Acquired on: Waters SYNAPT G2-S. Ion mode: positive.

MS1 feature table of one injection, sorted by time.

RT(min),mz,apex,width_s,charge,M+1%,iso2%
16.15,593.428,3.0e2,34,-,-,-
16.15,775.558,2.7e2,16,-,-,-
16.15,802.581,2.5e2,22,-,-,-
16.15,373.063,2.4e2,13,-,-,-
16.17,504.099,4.7e2,26,-,-,-
16.17,570.592,3.7e2,10,-,-,-
16.17,230.136,3.6e2,18,-,-,-
16.17,652.567,3.4e2,14,-,-,-
16.17,529.506,3.2e2,26,-,-,-
16.17,767.497,2.6e2,8,-,-,-
16.17,468.380,2.4e2,97,-,-,-
16.19,283.043,3.9e2,24,-,-,-
16.19,423.155,3.5e2,36,-,-,-
16.19,526.420,3.5e2,18,-,-,-
16.19,420.232,2.5e2,12,-,-,-
16.19,637.454,2.4e2,13,-,-,-
16.19,327.195,2.4e2,24,-,-,-
16.21,422.463,5.1e2,13,-,-,-
16.21,185.077,4.3e2,31,-,-,-
16.21,500.472,4.2e2,38,-,-,-
16.21,404.089,3.6e2,39,-,-,-
16.21,637.293,3.5e2,56,-,-,-
16.21,336.146,3.5e2,65,-,-,-
16.21,332.978,3.0e2,7,-,-,-
16.21,135.078,2.8e2,46,-,-,-
16.21,837.208,2.7e2,13,-,-,-
16.21,374.371,2.7e2,17,-,-,-
16.21,543.560,2.7e2,11,-,-,-
16.21,563.495,2.7e2,8,-,-,-
16.21,330.092,2.4e2,32,-,-,-
16.22,667.550,5.1e2,21,-,-,-
16.22,519.130,4.6e2,13,-,-,-
16.22,214.249,3.2e2,17,-,-,-
16.22,374.335,2.3e2,11,-,-,-
16.24,764.628,5.3e2,15,-,-,-
16.24,725.505,4.7e2,11,-,-,-
16.24,299.103,4.5e2,30,-,-,-
16.24,357.006,4.1e2,7,-,-,-
16.24,122.079,2.8e2,14,-,-,-
16.26,719.521,3.4e2,14,-,-,-
16.26,708.119,2.7e2,24,-,-,-
16.26,801.617,2.7e2,49,-,-,-
16.27,729.541,4.3e2,35,-,-,-
16.27,799.225,3.9e2,7,-,-,-
16.27,403.100,3.5e2,11,-,-,-
16.27,199.177,3.0e2,41,-,-,-
16.27,749.536,2.7e2,25,-,-,-
16.27,275.089,2.5e2,19,-,-,-
16.27,363.307,2.3e2,7,-,-,-
16.29,310.195,3.7e2,25,-,-,-
16.29,343.982,2.5e2,10,-,-,-
16.29,746.544,2.5e2,7,-,-,-
16.29,387.092,2.4e2,12,-,-,-
16.29,391.201,2.3e2,14,-,-,-
16.29,361.056,2.3e2,7,-,-,-
16.29,185.059,2.3e2,15,-,-,-
16.31,371.057,4.1e2,5,-,-,-
16.31,659.467,4.1e2,16,-,-,-
16.31,615.169,3.5e2,32,-,-,-
16.31,395.160,3.5e2,30,-,-,-
16.31,801.577,3.2e2,24,-,-,-
16.31,614.471,2.4e2,51,-,-,-
16.31,402.211,2.2e2,14,-,-,-
16.33,838.221,3.3e2,42,-,-,-
16.33,690.185,2.9e2,26,-,-,-
16.33,778.640,2.8e2,21,-,-,-
16.33,764.210,2.8e2,10,-,-,-
16.33,688.555,2.7e2,26,-,-,-
16.34,343.009,3.5e2,45,-,-,-
16.34,730.539,3.4e2,4,-,-,-
16.34,704.506,3.1e2,6,-,-,-
16.34,767.513,2.9e2,22,-,-,-
16.34,815.643,2.3e2,11,-,-,-
16.36,430.081,3.8e2,33,-,-,-
16.36,345.148,3.2e2,40,-,-,-
16.36,409.174,3.0e2,7,-,-,-
16.36,165.110,2.6e2,38,-,-,-
16.36,365.152,2.4e2,13,-,-,-
16.36,403.405,2.4e2,49,-,-,-
16.36,739.609,2.2e2,18,-,-,-
16.38,363.367,4.9e2,16,-,-,-
16.38,268.973,3.9e2,80,-,-,-
16.38,209.008,3.8e2,26,-,-,-
16.38,280.112,3.7e2,27,-,-,-
16.38,523.589,3.0e2,21,-,-,-
16.38,745.538,2.9e2,30,-,-,-
16.38,570.446,2.5e2,27,-,-,-
16.38,291.987,2.4e2,11,-,-,-
16.38,429.234,2.3e2,5,-,-,-
16.40,779.123,4.4e2,11,-,-,-
16.40,278.098,3.6e2,16,-,-,-
16.40,253.223,3.3e2,25,-,-,-
16.40,393.242,2.8e2,34,-,-,-
16.40,308.179,2.6e2,22,-,-,-
16.40,332.181,2.5e2,19,-,-,-
16.40,152.104,2.3e2,17,-,-,-
16.42,403.092,5.4e2,28,-,-,-
16.42,693.594,4.7e2,45,-,-,-
16.42,333.055,3.2e2,27,-,-,-
16.42,615.443,3.0e2,29,2,56,-
16.42,835.511,2.8e2,23,-,-,-
16.42,294.168,2.8e2,67,-,-,-
16.42,693.164,2.6e2,12,-,-,-
16.42,365.104,2.5e2,10,-,-,-
16.42,738.618,2.4e2,14,-,-,-
16.42,571.420,2.4e2,13,-,-,-
16.42,413.260,2.2e2,8,-,-,-
16.44,631.100,4.6e2,14,-,-,-
16.44,741.481,4.3e2,46,1,36,-
16.44,330.090,3.4e2,9,-,-,-
16.44,209.170,3.2e2,22,-,-,-
16.44,577.119,2.5e2,8,-,-,-
16.46,214.249,3.3e2,11,-,-,-
16.48,802.236,3.9e2,8,-,-,-
16.48,139.120,3.9e2,34,-,-,-
16.48,269.017,2.5e2,12,-,-,-
16.49,394.432,4.4e2,21,-,-,-
16.49,327.376,3.5e2,29,-,-,-
16.49,407.180,2.9e2,28,-,-,-
16.49,261.126,2.2e2,9,-,-,-
16.51,335.335,5.4e2,38,-,-,-
16.53,174.086,2.8e2,9,-,-,-
16.53,704.509,2.5e2,9,-,-,-
16.53,124.962,2.3e2,11,-,-,-
16.54,815.594,3.8e2,35,-,-,-
16.54,374.371,2.7e2,13,-,-,-
16.54,420.235,2.5e2,6,-,-,-
16.54,213.111,2.3e2,19,-,-,-
16.56,472.442,5.1e2,10,-,-,-
16.56,694.608,2.7e2,12,-,-,-
16.56,766.507,2.4e2,5,-,-,-
16.58,275.097,3.8e2,14,-,-,-
16.58,286.305,2.8e2,57,-,-,-
16.58,764.206,2.8e2,15,-,-,-
16.58,730.535,2.3e2,10,-,-,-
16.60,403.100,4.7e2,11,-,-,-
16.60,310.162,3.5e2,18,-,-,-
16.60,391.206,2.4e2,9,-,-,-
16.60,603.522,2.4e2,13,-,-,-
16.61,764.628,3.7e2,8,-,-,-
16.61,360.331,3.6e2,14,-,-,-
16.63,800.240,3.3e2,11,-,-,-
16.63,376.347,3.3e2,20,-,-,-
16.63,346.304,2.3e2,18,-,-,-
16.63,687.544,2.3e2,8,-,-,-
16.65,801.240,4.4e2,8,-,-,-
16.65,793.660,3.4e2,34,-,-,-
16.65,600.457,2.7e2,59,-,-,-
16.65,415.144,2.4e2,26,-,-,-
16.66,531.521,4.3e2,9,-,-,-
16.66,223.058,3.0e2,12,-,-,-
16.66,342.008,2.7e2,9,-,-,-
16.66,387.118,2.4e2,11,-,-,-
16.66,322.343,2.3e2,6,-,-,-
16.66,423.466,2.3e2,17,-,-,-
16.66,222.071,2.2e2,11,-,-,-
16.69,247.036,5.4e2,12,-,-,-
16.69,704.507,3.8e2,10,-,-,-
16.69,709.586,2.6e2,11,-,-,-
16.69,305.058,2.5e2,11,-,-,-
16.69,801.575,2.4e2,14,-,-,-
16.69,231.246,2.4e2,17,-,-,-
16.71,423.156,5.1e2,28,-,-,-
16.71,512.405,3.2e2,15,-,-,-
16.71,689.175,3.1e2,7,-,-,-
16.73,741.488,4.4e2,6,-,-,-
16.73,242.279,3.5e2,17,-,-,-
16.73,765.512,2.9e2,20,-,-,-
16.73,303.063,2.6e2,13,-,-,-
16.73,710.194,2.6e2,12,-,-,-
16.74,332.300,4.5e2,10,-,-,-
16.74,746.548,4.5e2,5,-,-,-
16.74,704.519,3.0e2,9,-,-,-
16.74,366.407,2.5e2,7,-,-,-
16.74,166.082,2.3e2,16,-,-,-
16.76,346.125,4.5e2,18,-,-,-
16.76,571.590,3.9e2,33,-,-,-
16.76,357.006,3.3e2,34,-,-,-
16.76,391.201,2.5e2,46,-,-,-
16.78,408.355,3.8e2,12,-,-,-
16.78,446.131,3.2e2,7,-,-,-
16.78,615.444,3.0e2,21,-,-,-
16.78,767.509,2.7e2,13,-,-,-
16.78,420.235,2.6e2,27,-,-,-
16.78,751.521,2.4e2,7,-,-,-
16.80,788.880,2.9e2,14,-,-,-
16.80,520.130,2.5e2,43,-,-,-
16.81,306.301,3.6e2,63,-,-,-
16.81,343.986,3.3e2,21,-,-,-
16.81,792.664,2.9e2,9,-,-,-
16.81,400.974,2.6e2,16,-,-,-
16.81,651.129,2.5e2,17,-,-,-
16.83,278.096,4.0e2,22,-,-,-
16.83,344.109,3.2e2,7,-,-,-
16.83,683.571,2.9e2,28,-,-,-
16.83,659.970,2.2e2,21,-,-,-
16.85,135.079,3.9e2,5,-,-,-
16.85,719.521,3.4e2,30,-,-,-
16.85,138.089,2.9e2,26,-,-,-
16.85,821.539,2.5e2,14,-,-,-
16.86,725.506,5.0e2,30,-,-,-
16.86,288.083,5.0e2,7,-,-,-
16.86,765.503,3.8e2,21,-,-,-
16.86,741.500,3.3e2,11,-,-,-
16.86,403.107,2.9e2,18,-,-,-
16.86,544.161,2.8e2,34,-,-,-
16.86,763.191,2.6e2,9,-,-,-
16.86,618.337,2.3e2,30,-,-,-
16.88,394.433,3.8e2,32,-,-,-
16.88,210.049,2.8e2,38,-,-,-
16.90,304.080,3.3e2,13,-,-,-
16.90,178.131,2.8e2,32,-,-,-
16.92,332.348,3.7e2,13,-,-,-
16.92,339.363,3.7e2,7,-,-,-
16.92,407.180,2.6e2,10,-,-,-
16.92,361.123,2.5e2,13,-,-,-
16.92,330.090,2.3e2,10,-,-,-
16.92,272.091,2.2e2,9,-,-,-
16.93,473.126,5.4e2,16,-,-,-
16.93,542.562,4.1e2,6,-,-,-
16.93,371.058,3.0e2,52,-,-,-
16.93,512.403,2.8e2,12,-,-,-
16.96,418.236,4.9e2,11,-,-,-
16.96,318.070,4.5e2,45,-,-,-
16.96,303.061,4.1e2,8,-,-,-
16.96,693.602,3.5e2,13,-,-,-
16.96,280.113,2.6e2,44,-,-,-
16.98,556.431,3.4e2,20,-,-,-
16.98,352.103,2.9e2,22,-,-,-
16.98,801.613,2.6e2,12,-,-,-
17.00,289.066,5.3e2,22,-,-,-
17.00,288.081,4.9e2,17,-,-,-
17.00,360.080,4.7e2,42,-,-,-
17.00,502.488,3.9e2,42,-,-,-
17.00,400.978,3.9e2,13,-,-,-
17.00,704.522,3.5e2,8,-,-,-
17.00,224.086,3.1e2,17,-,-,-
17.00,765.626,2.6e2,19,-,-,-
17.00,600.458,2.4e2,16,-,-,-
17.00,291.989,2.3e2,50,-,-,-
17.00,803.234,2.3e2,7,-,-,-
17.01,725.510,4.2e2,15,-,-,-
17.01,838.220,3.8e2,19,-,-,-
17.01,529.504,3.3e2,19,-,-,-
17.03,690.181,2.8e2,21,-,-,-
17.03,752.626,2.7e2,17,-,-,-
17.03,404.089,2.6e2,19,-,-,-
17.05,746.544,2.9e2,8,-,-,-
17.05,543.559,2.6e2,14,-,-,-
17.05,651.130,2.2e2,7,-,-,-
17.06,312.357,4.1e2,27,-,-,-
17.06,294.167,2.9e2,26,-,-,-
17.08,376.351,4.1e2,13,-,-,-
17.08,217.101,3.6e2,22,-,-,-
17.08,705.529,2.9e2,8,-,-,-
17.08,764.196,2.7e2,4,-,-,-
17.08,593.430,2.5e2,12,-,-,-
17.08,305.151,2.4e2,13,-,-,-
17.10,172.091,3.0e2,12,-,-,-
17.10,639.265,2.5e2,36,-,-,-
17.12,403.106,3.4e2,5,-,-,-
17.12,788.880,2.5e2,16,-,-,-
17.12,637.289,2.5e2,9,-,-,-
17.12,683.574,2.3e2,11,-,-,-
17.12,411.133,2.3e2,18,-,-,-
17.12,373.114,2.2e2,20,-,-,-
17.13,539.157,4.8e2,16,-,-,-
17.13,230.135,3.1e2,26,-,-,-
17.13,570.445,2.6e2,16,-,-,-
17.13,688.505,2.6e2,7,-,-,-
17.13,615.949,2.2e2,9,-,-,-
17.15,632.106,4.4e2,18,-,-,-
17.15,373.178,3.3e2,44,-,-,-
17.15,745.537,3.0e2,9,-,-,-
17.17,780.146,5.1e2,11,-,-,-
17.17,423.159,3.9e2,19,-,-,-
17.17,368.417,3.4e2,9,-,-,-
17.17,764.629,3.1e2,7,-,-,-
17.17,147.009,2.5e2,10,-,-,-
17.17,286.305,2.3e2,15,-,-,-
17.18,283.085,4.8e2,14,-,-,-
17.18,180.099,4.3e2,33,-,-,-
17.18,512.406,3.6e2,19,-,-,-
17.18,232.092,2.3e2,34,-,-,-
17.20,659.467,2.4e2,8,-,-,-
17.20,419.114,2.3e2,13,-,-,-
17.20,730.532,2.3e2,11,-,-,-
17.23,127.075,4.8e2,13,-,-,-
17.23,719.526,4.6e2,15,-,-,-
17.23,663.439,3.7e2,13,-,-,-
17.23,764.205,3.5e2,19,-,-,-
17.23,346.340,3.5e2,18,-,-,-
17.23,214.249,3.1e2,22,-,-,-
17.23,531.521,2.8e2,10,-,-,-
17.23,374.369,2.4e2,31,-,-,-
17.25,315.081,4.1e2,22,-,-,-
17.25,213.109,2.9e2,5,-,-,-
17.25,324.980,2.8e2,49,-,-,-
17.25,709.113,2.7e2,46,-,-,-
17.25,689.513,2.6e2,33,-,-,-
17.25,409.176,2.4e2,11,-,-,-
17.26,530.523,4.6e2,4,-,-,-
17.26,741.471,3.7e2,9,-,-,-
17.26,294.067,3.5e2,16,-,-,-
17.26,681.483,2.7e2,7,-,-,-
17.26,381.245,2.6e2,28,-,-,-
17.26,209.008,2.5e2,12,-,-,-
17.28,542.556,4.5e2,67,-,-,-
17.28,379.132,3.0e2,24,-,-,-
17.28,529.509,2.9e2,32,-,-,-
17.30,326.962,4.6e2,13,-,-,-
17.30,417.027,3.8e2,35,-,-,-
17.30,637.293,3.3e2,12,-,-,-
17.30,294.140,2.3e2,10,-,-,-
17.32,208.093,3.8e2,14,-,-,-
17.32,305.058,2.7e2,14,-,-,-
17.33,354.278,3.1e2,10,-,-,-
17.33,526.422,3.0e2,20,-,-,-
17.33,403.406,3.0e2,18,-,-,-
17.33,505.097,2.9e2,21,-,-,-
17.33,253.223,2.8e2,50,-,-,-
17.33,593.430,2.8e2,12,-,-,-
17.33,407.175,2.7e2,12,-,-,-
17.33,774.556,2.7e2,13,-,-,-
17.33,544.160,2.6e2,31,-,-,-
17.33,614.473,2.6e2,21,-,-,-
17.33,231.247,2.6e2,5,-,-,-
17.33,494.193,2.5e2,13,-,-,-
17.33,210.049,2.3e2,10,-,-,-
17.35,129.100,4.6e2,32,-,-,-
17.35,389.088,4.4e2,11,-,-,-
17.35,332.349,3.6e2,19,-,-,-
17.35,330.092,3.4e2,10,-,-,-
17.35,287.087,2.9e2,33,-,-,-
17.35,368.418,2.5e2,18,-,-,-
17.35,720.521,2.5e2,16,-,-,-
17.37,335.334,5.5e2,31,-,-,-
17.37,741.479,5.3e2,25,1,49,-
17.37,687.550,5.0e2,9,-,-,-
17.37,693.594,4.7e2,10,-,-,-
17.37,504.100,4.7e2,17,-,-,-
17.37,361.065,4.3e2,13,-,-,-
17.37,767.490,2.8e2,19,-,-,-
17.37,730.542,2.8e2,12,-,-,-
17.37,429.232,2.3e2,13,-,-,-
17.38,705.605,4.8e2,19,-,-,-
17.38,488.495,4.3e2,6,-,-,-
17.38,726.511,2.9e2,31,-,-,-
17.38,163.073,2.8e2,59,-,-,-
17.38,365.105,2.5e2,41,-,-,-
17.40,782.135,4.8e2,23,-,-,-
17.40,440.168,3.4e2,21,-,-,-
17.40,603.525,2.9e2,37,-,-,-
17.40,746.542,2.8e2,23,-,-,-
17.40,801.616,2.7e2,16,-,-,-
17.40,659.467,2.7e2,8,-,-,-
17.40,547.351,2.6e2,10,-,-,-
17.40,343.984,2.3e2,11,-,-,-
17.42,346.065,4.8e2,47,1,35,-
17.42,332.299,4.1e2,10,-,-,-
17.42,343.009,3.3e2,46,-,-,-
17.42,683.570,2.8e2,20,-,-,-
17.42,333.047,2.4e2,7,-,-,-
17.42,195.182,2.4e2,18,-,-,-
17.42,277.099,2.2e2,13,-,-,-
17.44,209.168,4.4e2,67,-,-,-
17.44,419.118,2.4e2,13,-,-,-
17.45,278.097,5.5e2,25,-,-,-
17.45,719.518,4.1e2,11,-,-,-
17.45,708.116,4.1e2,45,-,-,-
17.45,376.094,3.6e2,37,-,-,-
17.45,764.624,3.5e2,21,-,-,-
17.45,557.085,3.4e2,17,-,-,-
17.45,727.219,2.6e2,17,-,-,-
17.47,708.590,3.7e2,10,-,-,-
17.47,531.522,3.4e2,41,-,-,-
17.47,420.233,2.9e2,22,-,-,-
17.47,365.149,2.5e2,26,-,-,-
17.47,407.182,2.5e2,14,-,-,-
17.47,788.876,2.4e2,6,-,-,-
17.47,377.089,2.3e2,19,-,-,-
17.47,663.445,2.2e2,10,-,-,-
17.50,242.281,3.5e2,20,-,-,-
17.50,336.146,3.4e2,23,-,-,-
17.50,757.475,2.6e2,37,-,-,-
17.50,788.595,2.6e2,15,-,-,-
17.50,681.983,2.5e2,10,-,-,-
17.50,332.355,2.4e2,10,-,-,-
17.52,374.370,2.6e2,39,-,-,-
17.53,346.068,3.3e2,11,-,-,-
17.53,125.105,3.2e2,12,-,-,-
17.55,472.442,4.7e2,37,-,-,-
17.55,304.057,3.9e2,11,-,-,-
17.55,652.559,3.7e2,13,-,-,-
17.55,180.097,2.3e2,7,-,-,-
17.57,767.505,2.7e2,8,-,-,-
17.57,363.305,2.4e2,20,-,-,-
17.58,342.014,3.4e2,16,-,-,-
17.58,800.608,3.2e2,31,-,-,-
17.58,352.102,2.3e2,15,-,-,-
